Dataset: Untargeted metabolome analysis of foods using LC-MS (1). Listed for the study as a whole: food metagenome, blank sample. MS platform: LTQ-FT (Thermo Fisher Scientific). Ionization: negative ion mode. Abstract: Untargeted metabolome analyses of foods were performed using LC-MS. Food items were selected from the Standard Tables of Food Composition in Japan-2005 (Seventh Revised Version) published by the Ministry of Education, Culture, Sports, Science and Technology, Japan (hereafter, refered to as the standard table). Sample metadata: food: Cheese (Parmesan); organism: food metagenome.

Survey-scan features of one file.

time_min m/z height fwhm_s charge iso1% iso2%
51.23 335.161 1.8e5 20 1 16 -
51.43 1185.133 1.5e5 13 2 149 -
51.46 1468.759 1.0e6 13 2 183 -
51.62 1369.236 1.3e6 10 2 163 -
51.62 1334.774 1.2e5 14 1 72 31
51.65 1278.186 4.0e5 14 2 136 -
51.69 1050.530 1.5e6 16 1 63 18
51.69 1184.161 1.5e5 14 2 131 -
51.69 1161.160 1.1e5 16 2 139 -
51.76 865.520 3.7e5 14 1 42 12
51.79 1325.718 8.0e5 14 2 156 -
51.79 1125.641 4.8e5 14 2 133 -
51.79 1148.644 4.3e5 14 2 137 -
51.79 1143.630 7.4e4 14 2 157 -
51.86 1119.550 8.9e4 21 1 65 20
51.96 915.427 1.8e5 13 1 50 12
52.00 1156.620 2.9e6 25 2 140 -
52.00 1174.612 1.4e5 23 2 144 -
52.08 867.535 1.4e5 17 1 46 -
52.15 1128.114 8.3e4 15 2 102 -
52.18 1221.162 3.2e5 12 2 123 -
52.18 1157.078 1.0e5 5 - - -
52.21 1213.130 2.9e6 17 2 134 -
52.21 1360.260 1.2e5 19 2 189 -
52.21 1214.082 8.7e4 17 - - -
52.27 1431.752 6.1e5 15 1 79 35
52.30 1377.696 9.3e4 17 1 133 28
52.30 1379.200 7.0e4 17 1 19 -
52.39 967.994 7.7e5 17 2 108 -
52.39 1378.198 1.4e5 17 - - -
52.53 328.119 4.4e5 20 1 16 2
52.57 1264.165 1.9e5 21 2 150 -
52.57 657.245 1.5e5 20 1 41 7
52.73 1099.598 2.7e6 21 2 123 -
52.73 1117.591 2.0e5 18 2 105 -
52.84 1346.677 9.0e4 16 1 74 26
52.87 1147.644 3.2e5 21 2 137 -
52.91 1234.667 3.2e5 18 2 154 -
53.11 1024.535 4.2e5 14 2 132 -
53.18 315.192 1.4e5 33 1 16 -
53.33 1004.519 1.1e6 18 1 56 15
53.44 1418.780 1.1e6 16 2 185 -
53.44 1395.779 4.8e5 16 2 170 -
53.44 1413.768 1.7e5 16 2 158 -
53.48 1074.072 7.8e4 17 2 126 -
53.55 1090.623 1.9e5 21 2 129 -
53.65 881.549 2.7e5 18 1 52 14
53.74 315.192 1.5e5 23 1 15 -
53.78 1138.590 4.4e5 17 2 142 -
53.78 262.112 2.7e5 23 1 10 4
53.78 904.407 2.2e5 17 1 51 14
53.81 1302.709 1.8e5 17 1 77 29
53.81 578.311 1.2e5 18 1 30 4
53.85 262.112 2.6e5 22 1 10 5
54.05 866.961 9.2e4 17 2 94 -
54.56 876.411 2.7e6 16 1 44 10
54.60 915.533 1.6e5 19 1 56 14
54.69 948.485 1.4e5 15 2 111 -
54.69 1311.663 1.3e5 13 1 81 35
54.72 951.461 9.2e4 19 1 54 16
54.78 846.404 1.6e5 17 1 42 11
54.82 1453.292 3.0e5 8 2 177 -
54.82 230.140 2.7e5 17 1 8 -
54.85 1364.712 1.9e5 15 2 154 -
54.89 1197.597 2.7e6 12 1 77 29
54.89 230.140 3.1e5 14 1 9 -
54.92 1283.671 9.5e4 14 1 76 27
55.05 1336.639 6.9e4 20 1 48 -
55.08 1336.198 1.2e6 22 2 159 -
55.22 908.418 9.5e4 19 1 52 17
55.41 1283.668 4.5e5 16 1 75 30
55.41 349.177 1.8e5 20 - - -
55.70 1212.139 8.8e4 25 2 143 -
55.78 830.424 2.8e5 14 2 101 -
55.89 1071.483 9.4e4 19 1 63 21
56.05 349.177 4.3e5 28 1 15 1
56.09 646.280 1.0e5 23 1 31 6
56.16 296.096 5.5e5 28 1 11 3
56.24 861.395 1.3e6 16 2 101 -
56.24 1009.948 7.1e4 14 2 108 -
56.39 1006.517 7.3e4 18 2 113 -
56.43 1008.549 3.8e5 16 1 54 13
56.58 377.070 1.3e5 42 1 15 3
56.86 264.124 7.7e4 9 - - -
56.91 968.440 2.0e5 16 1 53 15
57.04 996.014 9.9e4 16 2 121 -
57.04 1375.697 8.2e4 17 1 77 32
57.11 982.016 3.8e5 15 2 111 -
57.11 1268.649 3.6e5 15 2 154 -
57.21 1077.597 2.0e6 17 1 63 19
57.32 264.124 5.5e5 14 1 9 1
57.40 264.124 5.1e5 10 - - -
57.67 383.161 8.9e4 11 1 27 -
57.71 514.284 1.5e5 20 1 24 3
57.71 780.429 1.0e5 20 1 37 6
57.81 383.161 2.2e5 12 1 19 2
57.96 811.435 1.1e5 20 1 38 8
58.20 833.407 1.8e5 21 1 46 10
58.35 747.371 1.7e5 21 1 36 7
58.69 1408.775 7.1e4 20 1 79 32
58.83 1380.779 3.7e5 13 1 87 36
59.00 805.412 1.5e6 21 1 47 12
59.31 879.496 3.1e5 19 1 45 10
59.46 775.403 7.7e4 19 1 42 8
59.55 244.155 1.0e5 8 1 11 -
59.68 245.159 7.1e4 10 - - -
59.80 1129.587 9.7e4 19 2 116 -
59.88 244.155 1.7e6 24 1 7 -
59.88 511.300 2.0e5 21 1 22 3
59.92 489.318 4.2e5 21 1 23 2
60.26 1391.717 1.7e5 20 2 159 -
60.30 1023.482 8.4e4 17 1 58 17
60.99 464.301 2.4e5 17 1 23 -
61.03 743.448 1.3e5 17 1 37 8
61.19 278.139 3.7e6 25 1 10 1
61.19 557.286 8.5e5 20 1 29 4
61.23 579.269 1.8e5 20 1 31 6
61.70 279.143 2.4e5 14 - - -
61.74 1103.615 1.0e5 19 1 61 21
61.81 557.286 4.9e5 24 1 30 4
61.81 279.143 2.5e5 15 - - -
61.81 579.269 1.2e5 24 1 29 4
62.44 1122.551 1.0e5 20 1 65 23
62.73 840.486 5.1e5 21 1 47 10
63.22 312.124 2.6e6 22 1 14 1
63.22 647.237 6.9e4 24 1 38 7
63.26 625.255 3.8e5 19 1 37 7
63.69 952.444 3.7e5 17 1 53 15
67.58 391.223 1.0e5 48 1 17 1
68.48 599.319 2.9e5 160 1 26 3
68.72 407.280 3.3e5 20 1 22 2
68.72 453.285 1.4e5 22 1 25 2
73.15 251.071 3.3e6 11 1 9 1
73.15 1060.218 8.2e4 20 1 68 23
73.33 251.071 2.3e6 12 - - -
73.46 252.075 7.7e4 13 - - -
73.67 251.071 1.8e5 17 - - -
77.14 861.433 7.6e4 22 1 40 9
79.07 500.278 1.7e5 23 1 24 2
79.26 476.278 5.8e5 28 1 23 2
79.99 512.299 1.9e5 36 1 23 2
80.23 500.278 2.8e5 23 1 25 2
80.71 476.278 8.7e5 25 1 24 2
80.71 953.564 8.9e4 19 1 49 13
81.34 526.294 7.4e4 24 1 27 3
82.10 243.196 8.3e4 18 1 14 1
82.20 243.196 9.6e4 20 1 12 1
82.38 699.380 8.9e4 23 1 31 6
82.57 526.293 1.9e5 23 1 28 3
82.91 502.294 9.3e4 23 1 23 2
83.25 315.254 7.4e4 21 1 14 1
83.50 452.278 9.7e4 27 1 19 1
84.24 284.223 1.8e5 17 1 13 1
84.38 502.294 1.9e5 26 1 23 2
84.43 318.207 1.0e5 23 1 16 1
85.56 452.278 9.2e5 30 1 21 1
85.61 905.564 8.8e4 21 1 47 11
85.78 295.228 8.0e4 13 1 14 1
86.10 564.330 1.0e5 46 1 27 4
86.19 478.293 8.2e5 30 1 23 2
86.23 957.596 8.6e4 24 1 46 13
86.79 271.228 1.1e5 22 1 20 -
86.88 271.228 1.6e5 25 1 14 1
88.25 478.293 1.6e6 36 1 23 2
88.25 957.594 3.6e5 26 1 48 12
88.86 564.330 1.9e5 55 1 28 -
89.85 660.461 6.9e4 233 - - -
90.37 478.294 1.5e5 55 1 22 2
90.60 297.243 2.8e5 27 1 13 1
91.19 269.212 2.2e5 25 1 14 1
91.70 271.228 1.5e5 17 1 13 1
92.52 346.239 8.3e4 23 1 18 2
92.52 321.244 7.3e4 11 1 18 2
92.66 312.254 1.2e5 23 1 17 1
92.95 398.328 1.0e5 26 1 21 2
94.85 994.698 7.5e4 81 1 57 29
94.90 446.328 1.1e5 23 1 25 3
94.90 299.259 7.7e4 38 - - -
95.26 412.343 3.1e5 30 1 24 3
95.41 299.259 2.5e6 26 1 16 1
97.71 271.228 1.4e5 20 1 15 1
97.81 1188.913 7.8e4 29 1 66 24
98.90 784.449 1.7e5 10 1 49 69
98.90 490.130 1.1e5 10 1 13 95
99.17 297.244 1.9e5 22 1 17 1
99.17 1256.976 1.2e5 25 1 75 30
99.21 1214.928 9.6e4 28 1 72 26
99.62 954.652 1.5e5 120 1 42 -
99.81 916.677 1.1e5 60 1 51 13
99.98 374.270 1.2e5 21 1 22 2
100.11 1030.670 8.8e4 35 1 50 13
100.15 962.680 9.4e5 65 1 58 18
100.19 299.260 8.1e4 14 1 16 -
100.23 340.286 3.2e5 21 1 19 2
100.34 952.653 6.1e5 39 1 54 39
100.42 271.228 1.2e5 19 1 14 -
100.46 995.702 9.2e5 42 1 86 38
100.61 994.699 1.6e6 42 - - -
100.73 443.243 1.1e5 40 1 18 33
100.97 958.722 1.7e5 34 1 53 15
